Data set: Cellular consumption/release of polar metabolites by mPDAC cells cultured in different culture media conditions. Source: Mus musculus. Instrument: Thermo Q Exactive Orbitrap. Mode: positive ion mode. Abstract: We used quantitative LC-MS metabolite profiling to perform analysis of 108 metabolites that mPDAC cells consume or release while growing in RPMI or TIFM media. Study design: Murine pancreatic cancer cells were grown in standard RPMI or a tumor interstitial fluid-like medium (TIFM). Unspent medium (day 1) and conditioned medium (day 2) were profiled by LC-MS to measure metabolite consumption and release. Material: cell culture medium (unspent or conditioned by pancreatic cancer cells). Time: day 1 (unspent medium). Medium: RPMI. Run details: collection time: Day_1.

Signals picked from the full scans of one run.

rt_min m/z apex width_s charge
4.60 104.071 5.8e6 8 -
4.66 74.097 8.9e5 15 -
4.78 294.155 1.2e6 19 1
4.82 141.079 1.8e7 7 -
4.82 104.071 5.7e6 17 -
4.82 325.129 2.3e6 18 -
4.82 120.104 1.5e6 12 -
4.84 74.097 7.9e5 7 -
4.94 74.097 8.3e5 43 -
5.06 181.109 1.5e6 14 1
5.10 88.076 1.5e6 19 1
5.12 242.100 7.0e5 19 -
5.14 220.119 8.8e6 19 -
5.14 114.067 1.3e6 14 1
5.16 117.085 9.0e7 14 1
5.16 229.149 3.9e6 18 -
5.16 233.163 3.3e6 11 1
5.16 149.102 1.3e6 14 -
5.16 118.082 7.9e5 14 1
5.20 221.122 8.8e5 19 -
5.26 328.140 8.2e6 20 1
5.26 310.129 1.6e6 19 1
5.34 245.096 3.6e6 17 1
5.38 410.175 1.0e6 12 1
5.38 227.085 7.1e5 17 1
5.40 166.079 1.2e6 12 -
5.42 131.049 6.4e5 13 1
5.44 166.087 1.8e8 17 1
5.44 120.081 1.6e7 16 1
5.44 207.113 3.4e6 17 -
5.44 175.117 1.7e6 17 -
5.46 190.087 6.7e5 16 1
5.48 166.096 7.8e5 20 1
5.48 404.219 6.9e5 17 1
5.48 167.084 6.5e5 14 -
5.50 166.081 1.2e6 8 -
5.58 182.103 1.1e6 16 -
5.66 211.130 6.4e5 18 -
5.74 276.145 9.9e6 25 1
5.74 150.086 2.1e6 17 -
5.76 294.155 4.6e7 24 1
5.82 104.071 7.3e6 74 -
5.86 345.088 7.3e6 28 1
5.88 245.126 1.1e6 16 1
5.88 205.072 8.1e5 13 -
5.90 164.045 2.9e6 13 -
5.92 142.063 4.3e7 18 -
5.96 130.159 3.9e6 26 -
5.98 86.097 5.0e6 5 -
6.04 273.158 6.2e6 12 1
6.08 132.088 1.5e6 7 -
6.08 132.117 1.4e6 8 -
6.10 132.097 4.1e6 5 -
6.10 132.115 1.5e6 6 -
6.10 132.092 7.8e5 13 -
6.10 172.117 7.8e5 187 -
6.10 134.118 7.7e5 30 -
6.10 209.093 6.8e5 15 -
6.12 219.126 3.0e6 15 -
6.14 343.190 1.5e6 15 -
6.14 469.437 7.4e5 18 1
6.16 132.102 6.2e8 14 1
6.16 86.097 2.2e7 10 1
6.16 173.129 9.6e6 14 1
6.16 370.234 3.1e6 14 1
6.16 138.122 2.9e6 14 -
6.18 194.085 2.5e6 19 -
6.18 133.100 2.0e6 13 1
6.20 132.106 3.5e6 8 -
6.20 132.089 1.1e6 6 -
6.26 241.155 6.6e5 272 -
6.28 268.134 7.1e5 15 -
6.32 104.071 7.2e6 21 -
6.32 172.054 7.0e5 21 -
6.34 289.119 7.6e5 20 -
6.48 167.093 9.7e6 16 -
6.48 116.064 1.2e6 14 -
6.48 127.073 8.5e5 13 -
6.50 185.165 2.9e6 24 1
6.50 207.124 8.3e5 313 -
6.50 204.124 7.5e5 16 -
6.52 124.087 1.0e6 232 -
6.56 132.097 5.2e6 8 -
6.56 132.095 1.7e6 11 -
6.58 138.122 3.4e6 14 -
6.60 132.102 7.4e8 15 1
6.60 133.106 5.0e7 15 1
6.60 212.096 4.6e7 32 1
6.60 86.097 3.1e7 7 1
6.60 171.113 8.5e6 237 -
6.60 168.097 4.5e6 14 -
6.60 194.085 2.7e6 29 1
6.60 343.190 2.0e6 15 -
6.62 173.129 8.5e6 15 1
6.62 370.234 2.5e6 17 1
6.62 81.045 1.3e6 401 -
6.62 141.040 9.7e5 19 -
6.64 86.097 3.1e7 15 1
6.64 132.106 4.6e6 15 -
6.64 133.100 2.0e6 15 -
6.66 132.097 4.4e6 13 -
6.66 132.086 1.8e6 11 -
6.66 132.115 1.4e6 8 -
6.66 132.091 1.2e6 8 -
6.66 132.110 1.1e6 14 -
6.66 132.080 7.3e5 10 -
6.68 404.171 2.5e6 13 1
6.68 132.124 6.8e5 12 -
6.70 141.034 2.1e7 15 1
6.70 273.077 1.3e7 15 1
6.70 118.087 5.7e6 64 -
6.70 295.059 3.4e6 17 1
6.70 140.037 7.2e5 17 -
6.72 294.101 1.2e6 25 -
6.72 336.085 1.1e6 15 1
6.74 312.112 6.0e6 27 1
6.76 141.114 8.8e5 237 -
6.78 150.052 8.1e5 8 -
6.82 88.076 1.5e6 109 -
6.88 104.053 1.7e6 10 1
6.90 150.059 2.1e8 17 1
6.90 133.032 3.0e7 17 1
6.90 155.075 2.4e6 17 -
6.90 86.097 2.3e6 10 -
6.90 146.060 6.6e5 19 -
6.92 151.058 1.2e6 17 -
6.94 205.098 2.6e7 19 1
6.94 188.071 1.8e7 19 1
7.18 104.071 9.8e6 36 -
7.18 135.067 2.5e6 20 -
7.20 130.050 3.1e6 20 1
7.23 280.140 2.9e7 13 1
7.23 104.071 1.1e7 11 -
7.23 262.129 7.9e6 13 1
7.29 367.151 2.4e6 16 1
7.33 165.097 1.1e7 14 -
7.33 147.086 4.1e6 14 -
7.33 278.124 3.3e6 13 1
7.38 196.111 7.0e5 10 -
7.42 344.135 1.2e6 11 1
7.46 190.108 5.7e6 89 -
7.46 139.051 5.4e6 10 1
7.48 157.074 9.7e5 16 -
7.52 104.071 1.4e7 23 -
7.54 163.081 2.3e6 11 -
7.58 123.103 1.9e6 5 -
7.60 265.159 5.2e6 12 -
7.60 263.153 1.0e6 12 -
7.60 261.091 9.5e5 13 1
7.64 136.107 1.5e6 12 -
7.68 118.087 1.7e8 12 1
7.68 119.090 9.6e6 12 1
7.68 123.103 4.6e6 10 -
7.68 159.113 3.6e6 12 1
7.68 329.175 6.5e5 10 1
7.68 356.218 6.5e5 13 -
7.70 72.081 7.8e6 8 1
7.72 251.119 4.3e6 11 -
7.74 118.089 1.8e6 5 -
7.74 118.091 1.2e6 12 -
7.74 300.106 8.7e5 12 1
7.74 118.092 7.5e5 10 -
7.74 116.071 6.7e5 5 -
7.76 278.124 1.5e8 14 1
7.76 260.114 2.5e7 14 1
7.76 232.118 7.3e5 13 1
7.76 242.103 7.1e5 16 -
7.84 104.071 1.2e7 13 -
7.89 117.074 1.2e7 6 -
7.89 74.079 1.7e6 5 -
7.91 70.065 8.4e6 5 -
7.95 183.116 8.4e6 13 -
7.97 121.091 1.8e6 13 -
7.97 116.063 9.1e5 13 -
8.01 116.071 7.5e8 8 1
8.01 121.088 2.7e8 8 1
8.01 70.065 1.6e7 12 1
8.01 120.084 7.9e6 13 -
8.01 157.098 4.6e6 17 1
8.01 74.079 4.4e6 13 -
8.01 162.114 1.8e6 14 -
8.01 122.093 7.9e5 8 -
8.01 241.168 7.2e5 11 -
8.03 231.134 7.0e6 11 1
8.03 236.151 4.7e6 11 1
8.03 117.068 2.4e6 13 -
8.05 327.159 1.6e6 14 1
8.05 116.078 1.2e6 8 -
8.07 122.081 1.4e7 18 1
8.07 116.075 5.5e6 8 1
8.07 116.065 2.0e6 13 -
8.07 116.083 1.5e6 6 -
8.07 116.077 1.4e6 15 -
8.11 197.151 1.3e6 12 -
8.13 438.228 1.5e6 11 -
8.15 158.093 2.1e6 15 -
8.17 340.191 7.9e6 12 -
8.17 344.150 3.9e6 11 -
8.17 105.043 2.4e6 16 -
8.17 339.195 1.8e6 12 -
